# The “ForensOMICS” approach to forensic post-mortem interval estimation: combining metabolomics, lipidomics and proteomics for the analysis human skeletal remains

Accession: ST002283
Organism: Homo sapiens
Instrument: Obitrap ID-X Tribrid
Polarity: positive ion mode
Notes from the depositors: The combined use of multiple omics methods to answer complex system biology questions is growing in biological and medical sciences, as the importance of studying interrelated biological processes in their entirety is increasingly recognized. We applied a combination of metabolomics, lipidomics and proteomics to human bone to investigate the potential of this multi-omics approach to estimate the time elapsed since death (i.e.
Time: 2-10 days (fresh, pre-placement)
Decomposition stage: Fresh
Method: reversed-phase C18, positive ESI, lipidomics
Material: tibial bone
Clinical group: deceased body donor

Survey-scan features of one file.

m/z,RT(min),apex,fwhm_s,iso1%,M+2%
960.8234,13.01,2.6e6,5,61,-
850.7129,13.01,2.6e6,2,79,-
834.6170,13.01,2.6e6,2,-,-
713.0120,13.01,2.5e6,2,-,-
735.0249,13.01,2.4e6,2,-,-
944.7563,13.01,2.4e6,2,-,-
656.5328,13.01,2.4e6,2,-,-
887.7524,13.01,2.3e6,2,-,-
836.7343,13.01,2.3e6,4,-,-
860.7350,13.01,2.3e6,2,-,-
496.4229,13.01,2.2e6,2,-,-
596.5113,13.01,2.2e6,3,-,-
909.7166,13.01,2.1e6,3,-,-
663.4563,13.01,2.1e6,2,-,-
672.5280,13.01,2.1e6,2,-,-
394.3545,13.01,2.1e6,3,-,-
862.7894,13.01,2.0e6,2,-,-
612.5065,13.01,2.0e6,2,-,-
927.7276,13.01,2.0e6,3,-,-
628.5012,13.01,2.0e6,2,61,-
870.7594,13.01,1.9e6,5,-,-
909.6245,13.01,1.9e6,3,132,-
794.7253,13.01,1.9e6,3,61,-
792.7098,13.01,1.9e6,4,-,-
664.4617,13.01,1.8e6,2,-,-
775.4869,13.01,1.8e6,3,-,-
622.4418,13.01,1.8e6,2,-,-
834.7193,13.01,1.8e6,2,-,-
967.6658,13.01,1.7e6,2,-,-
878.6426,13.01,1.7e6,2,-,-
866.6016,13.01,1.7e6,2,-,-
932.1402,13.01,1.7e6,2,-,-
895.7387,13.01,1.6e6,8,-,-
584.4379,13.01,1.6e6,3,-,-
913.7531,13.01,1.5e6,3,-,-
540.4124,13.01,1.5e6,2,-,-
780.6361,13.01,1.5e6,2,-,-
672.4920,13.01,1.5e6,2,-,-
638.5737,13.01,1.5e6,4,-,-
646.9723,13.01,1.4e6,4,-,-
936.7460,13.01,1.4e6,4,-,-
919.7414,13.01,1.4e6,2,-,-
636.7819,13.01,1.3e6,4,-,-
883.7015,13.01,1.3e6,4,-,-
716.5534,13.01,1.2e6,2,-,-
989.6797,13.01,1.2e6,3,97,-
752.6421,13.01,1.2e6,4,-,-
568.4800,13.01,1.2e6,2,-,-
620.4393,13.01,1.1e6,2,-,-
716.5175,13.01,1.1e6,3,-,-
524.4543,13.01,1.1e6,2,-,-
597.7530,13.01,1.1e6,10,-,-
508.4591,13.01,1.0e6,3,-,-
705.5161,13.01,1.0e6,3,-,-
363.3122,13.01,1.0e6,2,-,-
576.4127,13.01,1.0e6,3,-,-
628.4653,13.01,9.5e5,2,44,-
608.1006,13.01,8.8e5,4,-,-
864.0410,13.01,8.8e5,4,-,-
452.3602,13.01,8.5e5,3,-,-
954.1544,13.01,8.4e5,2,-,-
598.4210,13.01,8.2e5,5,-,-
956.8639,13.02,1.1e6,12,-,-
613.0970,13.03,8.8e5,4,-,-
962.8377,13.03,8.3e5,4,-,-
858.7927,13.06,9.9e5,4,45,-
838.7873,13.06,7.3e5,7,55,-
904.7614,13.07,3.4e6,2,-,-
880.7567,13.07,2.1e6,2,-,-
935.8103,13.07,2.1e6,3,-,-
656.4554,13.07,6.1e5,2,73,-
921.7901,13.11,8.3e5,8,72,-
895.7744,13.12,3.5e6,7,61,29
954.8503,13.12,1.4e6,4,52,-
944.8657,13.12,1.3e6,7,67,-
862.7880,13.12,8.6e5,5,-,-
888.8036,13.12,5.8e5,7,74,-
869.7587,13.13,1.6e6,10,-,-
695.1495,13.13,5.8e5,14,-,-
578.7490,13.16,5.8e5,10,-,-
687.4341,13.17,1.8e6,8,68,-
808.7768,13.17,1.4e6,4,69,-
651.1233,13.17,1.2e6,11,-,-
637.1164,13.17,1.2e6,2,-,-
627.4384,13.17,9.4e5,7,-,-
967.6664,13.17,9.3e5,5,-,-
478.9766,13.17,7.1e5,3,58,-
705.9873,13.17,6.8e5,9,69,-
493.9868,13.17,6.5e5,8,-,-
555.3550,13.17,6.4e5,10,-,-
625.7309,13.17,6.3e5,5,-,-
550.9220,13.17,5.9e5,18,-,-
771.5547,13.17,5.9e5,3,-,-
681.1426,13.17,5.8e5,9,-,-
754.4764,13.17,5.6e5,7,-,-
776.4892,13.17,5.6e5,8,-,-
845.0901,13.17,5.6e5,6,-,-
651.7920,13.18,9.1e5,6,-,-
642.1139,13.18,7.4e5,5,-,-
703.5400,13.18,6.9e5,9,-,-
839.7476,13.18,6.7e5,6,-,-
834.7928,13.18,2.1e6,6,54,-
860.8080,13.18,1.7e6,5,42,-
862.8225,13.18,9.7e5,4,-,-
867.1032,13.18,7.2e5,6,-,-
553.0221,13.18,7.0e5,3,-,-
710.4505,13.18,6.8e5,16,-,-
1010.7486,13.18,6.2e5,8,-,-
567.0286,13.20,9.0e5,22,-,-
666.4685,13.21,7.5e5,8,-,-
846.7559,13.22,3.5e6,3,60,-
872.7713,13.22,3.3e6,3,67,-
890.7808,13.22,3.1e6,2,65,-
881.7596,13.22,2.8e6,3,51,-
930.7768,13.22,2.6e6,2,66,-
820.7402,13.22,2.5e6,3,62,-
916.7958,13.22,2.3e6,6,59,-
878.7443,13.22,2.2e6,4,-,-
888.7660,13.22,2.2e6,3,66,-
879.7462,13.22,2.2e6,4,-,-
880.7581,13.22,2.2e6,6,-,-
822.7551,13.22,1.9e6,3,-,-
898.7866,13.22,1.6e6,5,73,-
766.6568,13.22,1.6e6,2,-,-
911.7342,13.22,1.4e6,4,-,-
924.7868,13.22,1.3e6,6,77,-
808.6677,13.22,1.1e6,6,-,-
946.7711,13.22,1.0e6,4,-,-
920.7539,13.22,1.0e6,6,-,-
794.7249,13.22,8.6e5,3,-,-
792.7097,13.22,8.1e5,8,-,-
949.7901,13.22,7.4e5,4,-,-
961.8268,13.22,7.3e5,6,-,-
860.7351,13.22,7.2e5,6,-,-
877.7297,13.22,7.1e5,6,-,-
793.6753,13.22,5.9e5,4,-,-
935.7322,13.22,5.8e5,6,-,-
918.8111,13.23,1.9e6,4,-,-
914.7812,13.23,1.6e6,4,-,-
862.7494,13.23,1.4e6,4,-,-
504.7037,13.23,1.0e6,7,-,-
855.7438,13.23,9.6e5,6,-,-
844.7401,13.23,8.3e5,4,-,-
764.6412,13.23,7.8e5,6,-,-
951.8071,13.23,7.3e5,6,-,-
936.7446,13.23,6.3e5,6,-,-
538.3468,13.23,6.2e5,21,-,-
901.8062,13.27,2.1e6,2,-,-
865.5987,13.31,4.0e6,2,89,-
788.6114,13.31,3.9e6,2,46,-
388.2562,13.31,3.8e6,2,19,-
892.7960,13.31,3.8e6,3,46,-
640.5378,13.31,3.7e6,2,34,-
683.0015,13.31,3.7e6,2,-,-
946.1559,13.31,3.7e6,2,-,-
790.5904,13.31,3.6e6,2,-,-
918.8123,13.31,3.4e6,2,59,-
922.7710,13.31,3.3e6,3,-,-
782.6517,13.31,3.3e6,3,-,-
948.7868,13.31,3.2e6,3,-,-
688.5229,13.31,3.2e6,2,57,-
476.3085,13.31,3.2e6,2,-,-
822.7553,13.31,3.0e6,2,81,-
584.4753,13.31,3.0e6,2,-,-
864.7650,13.31,2.9e6,3,-,-
950.8022,13.31,2.8e6,3,-,-
540.4488,13.31,2.8e6,2,-,-
732.5491,13.31,2.8e6,2,-,-
792.6728,13.31,2.8e6,3,-,-
520.3344,13.31,2.8e6,2,-,-
496.4229,13.31,2.8e6,2,-,-
424.3654,13.31,2.8e6,2,-,-
923.6407,13.31,2.7e6,2,140,-
766.6568,13.31,2.7e6,3,41,-
394.3545,13.31,2.6e6,2,-,-
700.5588,13.31,2.6e6,2,-,-
628.5009,13.31,2.6e6,2,-,-
656.5331,13.31,2.5e6,2,31,-
915.7848,13.31,2.4e6,3,-,-
887.6114,13.31,2.3e6,5,125,-
491.8778,13.31,2.3e6,5,-,-
578.4151,13.31,2.3e6,4,-,-
898.7871,13.31,2.2e6,3,-,-
731.4605,13.31,2.2e6,7,56,-
834.6168,13.31,2.1e6,2,-,-
377.3283,13.31,2.1e6,2,-,-
753.4737,13.31,2.1e6,7,-,-
612.5063,13.31,2.0e6,2,-,-
663.4566,13.31,2.0e6,2,-,-
937.7503,13.31,1.9e6,5,74,-
855.7427,13.31,1.9e6,3,-,-
568.4800,13.31,1.9e6,3,-,-
911.7328,13.31,1.9e6,3,-,-
946.6570,13.31,1.9e6,2,-,-
928.8340,13.31,1.8e6,3,-,-
819.7278,13.31,1.8e6,3,-,-
818.7248,13.31,1.8e6,12,-,-
596.5113,13.31,1.8e6,2,-,-
672.5275,13.31,1.8e6,2,-,-
452.3966,13.31,1.8e6,2,-,-
540.4122,13.31,1.8e6,2,-,-
853.7296,13.31,1.7e6,3,58,-
960.8243,13.31,1.7e6,3,-,-
510.0349,13.31,1.7e6,2,-,-
895.7402,13.31,1.7e6,3,-,-
909.6252,13.31,1.7e6,2,117,-
690.9985,13.31,1.6e6,4,-,-
584.4387,13.31,1.6e6,4,42,-
665.7989,13.31,1.6e6,4,-,-
776.5753,13.31,1.6e6,2,-,-
628.4652,13.31,1.5e6,3,-,-
939.7673,13.31,1.4e6,6,-,-
716.5178,13.31,1.4e6,3,-,-
989.6799,13.31,1.4e6,3,115,-
792.7105,13.31,1.4e6,3,-,-
664.4622,13.31,1.4e6,3,-,-
524.4537,13.31,1.3e6,3,-,-
608.3869,13.31,1.3e6,2,-,-
643.9099,13.31,1.3e6,5,-,-
564.3605,13.31,1.3e6,2,-,-
967.6669,13.31,1.2e6,2,148,-
552.4851,13.31,1.2e6,2,-,-
363.3122,13.31,1.1e6,4,-,-
672.4919,13.31,1.1e6,2,30,-
437.2375,13.31,1.1e6,4,-,-
716.5534,13.31,1.1e6,3,-,-
461.3663,13.31,1.1e6,4,-,-
958.8092,13.31,1.0e6,5,-,-
572.9353,13.31,1.0e6,6,-,-
596.7140,13.31,9.8e5,4,-,-
514.3921,13.31,9.6e5,5,-,-
771.5550,13.31,9.3e5,3,-,-
903.1317,13.31,9.3e5,6,-,-
508.6619,13.31,8.8e5,5,-,-
421.3546,13.31,8.7e5,4,-,-
539.7195,13.31,8.7e5,7,-,-
863.5385,13.31,8.2e5,7,-,-
576.4127,13.31,8.2e5,4,-,-
957.8680,13.31,7.9e5,7,-,-
611.3898,13.31,7.6e5,12,-,-
881.1190,13.31,7.4e5,11,-,-
602.9457,13.31,7.4e5,5,-,-
408.3700,13.31,7.4e5,8,-,-
656.7892,13.31,7.3e5,3,-,-
666.4242,13.31,7.3e5,2,-,-
466.4124,13.31,7.1e5,4,-,-
642.4491,13.31,6.9e5,5,-,-
504.7039,13.31,8.3e5,3,-,-
925.7641,13.33,9.6e5,9,76,-
958.8809,13.34,4.0e6,7,71,31
946.8805,13.35,1.2e6,6,-,-
956.8651,13.35,1.1e6,7,-,-
882.8324,13.35,6.7e5,4,-,-
977.7775,13.35,6.5e5,3,-,-
928.7657,13.35,5.8e5,3,-,-
852.8013,13.38,2.4e6,6,53,18
947.8842,13.38,9.7e5,6,-,-
605.5522,13.38,6.1e5,3,-,-
819.5128,13.42,1.2e6,4,-,-
905.7625,13.43,3.5e6,3,-,-
930.7779,13.43,3.5e6,2,65,-
880.7585,13.43,3.2e6,4,-,-
820.7409,13.43,3.2e6,3,51,-
822.7561,13.43,2.9e6,2,-,-
918.8124,13.43,2.8e6,4,-,-
898.7875,13.43,2.6e6,4,53,-
937.7495,13.43,2.1e6,2,64,-
911.7337,13.43,2.0e6,4,-,-
889.7698,13.43,2.0e6,2,-,-
766.6578,13.43,1.9e6,3,-,-
917.8009,13.43,1.8e6,4,-,-
792.6730,13.43,1.6e6,3,-,-
818.7255,13.43,1.4e6,3,-,-
928.8341,13.43,1.4e6,3,60,-
909.7168,13.43,1.1e6,2,-,-
865.7688,13.43,9.1e5,2,-,-
866.6015,13.45,1.2e6,13,-,-
860.8081,13.49,8.5e5,5,50,-
538.0125,13.51,9.2e5,7,-,-
504.3689,13.52,1.0e6,2,-,-
582.0389,13.52,9.2e5,10,-,-
683.5022,13.52,6.5e5,9,-,-
772.6163,13.53,3.9e6,4,47,-
822.7555,13.53,3.9e6,3,-,-
702.5382,13.53,3.9e6,2,-,-
879.7459,13.53,3.8e6,3,-,-
930.8496,13.53,3.7e6,2,-,-
964.7162,13.53,3.6e6,4,-,-
892.7940,13.53,3.5e6,4,-,-
920.6897,13.53,3.4e6,4,55,-
728.5904,13.53,3.3e6,2,40,-
832.6373,13.53,3.2e6,4,-,-
1184.8478,13.53,3.2e6,2,72,25
1052.7685,13.53,3.1e6,2,80,30
766.6573,13.53,3.0e6,3,-,-
898.7879,13.53,2.8e6,3,71,-
861.6717,13.53,2.6e6,2,-,-
888.1133,13.53,1.9e6,7,71,-
688.5224,13.53,1.8e6,4,-,-
640.5379,13.53,1.8e6,4,-,-
945.6539,13.53,1.7e6,2,-,-
709.9491,13.53,1.6e6,2,-,-
865.7675,13.53,1.5e6,3,-,-
540.4486,13.53,1.5e6,2,-,-
732.5486,13.53,1.5e6,4,-,-
596.5115,13.53,1.5e6,2,-,-
584.4748,13.53,1.5e6,4,-,-
452.3966,13.53,1.3e6,3,-,-
789.6148,13.53,1.3e6,2,-,-
628.5010,13.53,1.2e6,2,-,-
776.5751,13.53,1.2e6,2,-,-
664.4615,13.53,1.2e6,2,-,-
645.4987,13.53,1.2e6,2,-,-
924.6436,13.53,1.2e6,4,-,-
701.5625,13.53,1.0e6,2,-,-
612.5062,13.53,1.0e6,4,-,-
685.5671,13.53,1.0e6,2,-,-
601.4721,13.53,1.0e6,3,-,-
931.6379,13.53,9.8e5,4,-,-
469.3943,13.53,9.3e5,2,-,-
577.3686,13.53,9.0e5,5,42,-
672.5280,13.53,8.9e5,4,-,-
793.5677,13.53,8.0e5,4,-,-
568.4800,13.53,7.6e5,4,-,-
716.5175,13.53,7.4e5,9,-,-
658.4766,13.53,7.0e5,3,-,-
1011.6932,13.53,6.8e5,6,88,-
750.0135,13.53,6.7e5,7,-,-
508.4587,13.53,6.6e5,11,-,-
820.6013,13.53,6.5e5,4,-,-
683.9742,13.53,6.5e5,4,-,-
599.8834,13.53,6.4e5,18,-,-
580.9326,13.53,6.3e5,37,-,-
776.4898,13.53,6.0e5,7,-,-
842.0272,13.53,6.0e5,26,53,-
867.1032,13.53,6.0e5,3,-,-
798.5027,13.53,6.0e5,6,-,-
425.3685,13.53,5.9e5,3,-,-
482.3706,13.53,5.5e5,3,-,-
771.5545,13.59,5.8e5,11,-,-
918.8502,13.60,2.0e6,8,63,-
612.4285,13.60,9.4e5,13,-,-
479.3110,13.60,8.1e5,4,-,-
888.8388,13.60,8.1e5,8,79,-
474.8650,13.60,6.3e5,6,-,-
892.8343,13.61,2.2e6,6,60,17
863.8269,13.61,1.3e6,6,-,-
903.8215,13.62,1.5e6,2,-,-
867.7789,13.63,7.6e5,5,58,-
862.8237,13.65,2.3e6,6,-,-
836.8081,13.65,2.2e6,5,46,14
900.8031,13.65,9.4e5,5,-,-
864.8347,13.65,8.6e5,6,61,-
681.1427,13.65,8.1e5,4,-,-
890.8533,13.65,7.3e5,7,-,-
874.7868,13.66,1.9e6,2,-,-
622.7748,13.69,7.0e5,19,-,-
904.8321,13.70,2.9e6,2,56,-
874.7870,13.70,2.9e6,3,-,-
848.7709,13.70,1.9e6,5,-,-
900.8027,13.70,1.7e6,5,-,-
906.7758,13.70,1.3e6,4,-,-
881.7594,13.70,9.2e5,3,-,-
656.7892,13.70,6.8e5,8,-,-
708.5133,13.71,7.0e5,45,-,-
874.7869,13.75,3.7e6,2,-,-
904.8318,13.75,3.3e6,2,-,-
848.7705,13.75,1.9e6,2,-,-
705.9871,13.76,6.3e5,7,-,-
958.8818,13.77,1.4e6,5,-,-
564.0734,13.77,6.5e5,8,-,-
954.1526,13.78,5.6e5,21,-,-
874.7869,13.80,2.2e6,5,-,-
959.8845,13.80,9.7e5,6,-,-
960.8950,13.81,1.5e6,6,53,-
937.8212,13.81,1.2e6,7,66,-
876.8016,13.83,3.7e6,2,65,-
902.8181,13.83,2.6e6,3,-,-
430.9152,13.83,1.4e6,3,-,-
362.9275,13.83,8.9e5,3,-,-
566.8902,13.83,7.4e5,5,-,-
634.8775,13.83,6.4e5,4,-,-
656.4554,13.84,5.8e5,8,-,-
911.8051,13.85,1.6e6,6,68,-
935.8822,13.85,1.0e6,6,-,-
612.4284,13.86,1.1e6,14,-,-
904.8322,13.87,3.3e6,3,-,-
703.5400,13.87,6.5e5,7,-,-
1124.8259,13.91,4.0e6,2,60,-
850.7848,13.91,4.0e6,2,-,-
900.8027,13.91,3.6e6,2,63,-
907.7770,13.91,2.8e6,3,-,-
1096.7943,13.91,2.4e6,2,-,-
1140.8206,13.91,2.4e6,2,-,-
1184.8467,13.91,2.2e6,2,56,-
846.7555,13.91,2.0e6,5,-,-
965.7188,13.91,1.4e6,2,-,-
766.6566,13.91,1.3e6,4,-,-
946.6558,13.91,1.0e6,2,-,-
583.7462,13.91,9.1e5,7,-,-
